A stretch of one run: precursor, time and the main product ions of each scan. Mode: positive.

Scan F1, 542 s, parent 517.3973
ProductMz	Intensity
517.399	999
515.344	32
501.304	29
446.005	38
443.351	24
419.153	18
380.165	63
376.349	78
374.771	41
354.766	43
339.128	56
329.244	33
284.815	69
284.244	16
241.111	13
206.918	40
190.910	57
189.109	12
132.964	41
123.049	54
95.087	69
80.946	48

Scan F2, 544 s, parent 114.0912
ProductMz	Intensity
114.091	999
114.070	179

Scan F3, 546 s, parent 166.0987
ProductMz	Intensity
126.046	210
125.097	365
124.087	999
97.102	369

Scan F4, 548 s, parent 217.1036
ProductMz	Intensity
217.103	999
174.100	55

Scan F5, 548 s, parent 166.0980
ProductMz	Intensity
166.100	999
137.103	203
124.095	189
124.077	143
121.110	90
100.961	201
84.066	174

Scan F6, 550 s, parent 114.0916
ProductMz	Intensity
114.090	999
105.548	40

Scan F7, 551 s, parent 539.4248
ProductMz	Intensity
539.427	999
537.540	243
537.373	81
522.486	62
495.325	53
492.083	57
477.413	62
454.980	86
378.900	51
343.229	52
311.300	57
300.307	57
283.286	63
282.285	277
264.266	101
233.187	54
211.134	85
203.086	67
165.132	67
160.116	64
142.115	73
82.942	67

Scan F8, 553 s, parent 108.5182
ProductMz	Intensity
87.293	999

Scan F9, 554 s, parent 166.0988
ProductMz	Intensity
148.078	164
124.084	999
109.040	678

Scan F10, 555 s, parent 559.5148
ProductMz	Intensity
559.513	999
557.393	458
556.392	83
541.380	33
471.097	19
443.390	54
422.788	67
384.772	65
375.855	35
352.900	74
344.769	110
342.765	30
313.273	69
289.102	63
236.090	21
229.106	79
222.197	71
181.113	90
177.091	83
167.127	67
101.072	76

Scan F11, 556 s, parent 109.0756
ProductMz	Intensity
109.077	999
84.950	159

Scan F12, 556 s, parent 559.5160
ProductMz	Intensity
559.521	999
557.468	117
557.397	493
543.450	51
517.323	65
500.370	134
499.397	68
491.406	126
465.266	104
444.144	89
397.306	99
394.211	81
393.292	108
392.942	98
313.279	129
297.189	96
284.183	135
208.967	116
204.921	50
203.963	98
196.976	93
194.855	156

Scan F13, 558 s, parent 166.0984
ProductMz	Intensity
150.080	632
124.086	999

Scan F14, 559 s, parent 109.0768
ProductMz	Intensity
109.103	176
109.077	999
108.537	178
108.519	188
108.048	183

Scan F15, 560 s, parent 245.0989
ProductMz	Intensity
245.097	999
222.106	24
221.919	98
204.095	78
202.990	125
198.990	105

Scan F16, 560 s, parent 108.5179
ProductMz	Intensity
92.051	999

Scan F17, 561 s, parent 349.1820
ProductMz	Intensity
349.182	999
347.223	57
245.057	89
226.970	83
164.080	113

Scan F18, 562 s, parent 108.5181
ProductMz	Intensity
108.078	632
108.057	999
107.998	356

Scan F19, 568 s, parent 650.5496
ProductMz	Intensity
650.552	999
648.443	18
647.457	36
492.954	18
403.331	16
402.332	138
372.344	17
367.284	23
334.274	83
333.795	16
328.305	19
311.294	17
302.211	17
287.919	21
149.136	19
144.087	16
142.089	18
137.142	18
135.116	25
130.084	20
121.102	16
93.072	24

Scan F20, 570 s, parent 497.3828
ProductMz	Intensity
497.383	999
494.271	44
284.264	20
247.626	12
102.341	27

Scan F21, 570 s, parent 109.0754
ProductMz	Intensity
109.226	106
109.104	218
109.076	999

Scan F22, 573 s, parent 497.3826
ProductMz	Intensity
497.382	999
479.380	113
303.080	31
283.818	127
281.124	92
231.240	130
211.263	31

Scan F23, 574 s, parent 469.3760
ProductMz	Intensity
469.377	999
457.349	27
453.316	65
439.756	73
425.999	46
377.013	44
352.815	31
287.193	49
283.174	80
251.264	80
206.891	56

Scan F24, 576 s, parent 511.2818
ProductMz	Intensity
511.285	625
505.980	177
504.181	50
471.364	39
469.381	95
417.916	37
416.812	174
389.205	102
362.845	133
326.943	114
310.012	35
283.284	52
264.262	35
261.263	87
247.254	77
178.954	46
160.947	262
144.932	100
142.940	999
130.852	35

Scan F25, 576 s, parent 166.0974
ProductMz	Intensity
166.101	999
146.134	37
125.085	140
124.081	199

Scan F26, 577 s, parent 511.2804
ProductMz	Intensity
511.280	172
494.980	20
491.801	33
481.810	26
470.393	23
469.367	37
465.786	30
425.172	34
398.198	24
396.327	32
389.170	33
326.312	30
308.293	36
299.063	28
226.208	27
160.947	127
159.106	26
144.934	88
144.859	25
142.937	999

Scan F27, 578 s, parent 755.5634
ProductMz	Intensity
755.565	999
751.483	13
734.795	11
731.793	8
555.374	16
496.840	12
390.258	8
375.203	8
362.791	8
328.194	8
323.293	10
311.292	30
310.272	11
297.274	11
284.260	8
283.170	9
273.194	8
228.176	13
174.094	12
142.940	10
118.087	10
101.060	10

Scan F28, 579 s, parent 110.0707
ProductMz	Intensity
110.072	999
92.931	57

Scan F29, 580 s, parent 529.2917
ProductMz	Intensity
527.439	119
527.397	66
527.327	84
527.246	105
526.517	50
526.482	84
512.290	345
511.588	63
511.284	537
505.388	51
488.369	103
487.444	92
487.374	104
370.904	59
361.172	77
357.197	66
247.093	90
208.911	83
190.907	50
160.948	139
143.067	37
142.938	999

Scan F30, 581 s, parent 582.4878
ProductMz	Intensity
582.489	999
580.272	121
564.800	54
547.484	66
504.730	58
495.438	73
334.273	108
311.294	59
309.156	77
282.279	57
215.177	65
210.930	159
199.092	89
198.161	55
166.917	310
164.920	713
161.126	58
142.943	69
142.083	55
137.097	57
90.979	60
83.088	53

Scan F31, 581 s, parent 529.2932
ProductMz	Intensity
529.300	276
527.440	55
527.373	46
527.254	71
512.276	190
511.569	45
511.515	42
511.278	440
488.697	52
487.463	59
462.943	35
294.935	62
285.309	82
226.949	53
224.779	42
190.905	72
183.971	54
160.946	94
158.910	64
143.935	41
142.938	999
90.975	44

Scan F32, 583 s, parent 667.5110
ProductMz	Intensity
667.513	999
665.590	41
665.528	366
652.956	22
611.039	20
587.329	23
582.360	22
543.386	19
525.368	20
510.530	28
393.285	24
383.226	24
347.170	23
332.979	27
330.252	24
310.924	35
300.848	19
277.127	30
264.186	27
259.238	31
249.891	32
227.951	24

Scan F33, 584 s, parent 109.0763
ProductMz	Intensity
109.077	999
108.093	151
108.054	166

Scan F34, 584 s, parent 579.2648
ProductMz	Intensity
577.389	53
512.284	63
511.583	32
410.819	32
351.296	50
282.232	40
264.238	40
258.226	37
256.212	61
243.947	50
242.226	42
241.217	46
210.918	133
199.143	62
188.025	48
185.139	48
182.926	44
166.921	37
164.970	49
164.920	999
137.099	58
133.102	47

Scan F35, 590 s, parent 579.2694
ProductMz	Intensity
549.416	149
520.905	112
459.919	187
412.200	144
381.171	112
372.006	81
354.904	149
306.895	151
298.160	180
296.291	117
290.178	119
241.215	43
240.094	187
210.931	414
182.927	175
175.951	117
166.921	59
164.918	999
144.932	200
142.937	308
101.076	173

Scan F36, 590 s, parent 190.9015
ProductMz	Intensity
190.901	947
174.018	631
173.086	841
171.073	578
146.040	552
145.980	999

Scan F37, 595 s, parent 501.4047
ProductMz	Intensity
501.403	999
499.359	31
457.839	34
436.134	27
388.880	22
386.884	27
362.992	57
362.933	150
322.862	30
308.906	33
282.927	36
252.880	10
227.952	34
226.950	233
208.870	35
196.861	48
184.889	83
176.035	37
173.083	59
158.955	77
151.939	42

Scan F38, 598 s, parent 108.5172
ProductMz	Intensity
106.013	639
100.015	711
98.959	224
98.126	103
98.017	999
97.009	854
90.002	312
89.963	445
88.022	303
87.005	760
74.939	318

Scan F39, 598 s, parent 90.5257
ProductMz	Intensity
88.064	38
88.023	999
87.930	82
87.003	34
79.017	450

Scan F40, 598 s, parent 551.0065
ProductMz	Intensity
539.503	347
538.006	526
536.992	999
532.417	354
531.752	386
530.082	452
527.982	403
527.447	487
508.076	424
505.080	456
483.426	343
468.125	452
453.239	358
446.051	350
434.145	519
408.741	487
406.689	564
367.747	414
354.364	333
186.925	333
155.000	368
117.961	585

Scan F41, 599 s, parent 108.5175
ProductMz	Intensity
107.017	228
100.054	87
100.016	230
99.015	228
98.016	999
96.008	450
91.006	292
89.961	678
87.003	519
86.009	289

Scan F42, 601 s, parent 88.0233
ProductMz	Intensity
79.018	999

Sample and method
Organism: Homo sapiens
Acquired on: maXis
Preparation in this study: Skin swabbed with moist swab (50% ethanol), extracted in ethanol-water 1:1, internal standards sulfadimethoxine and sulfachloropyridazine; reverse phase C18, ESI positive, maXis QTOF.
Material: facial skin swab
Extract: ethanol-water 1:1
Clinical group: healthy
Method: C18 reverse phase, ESI positive, maXis
Data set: Shiseido skin samples
Repository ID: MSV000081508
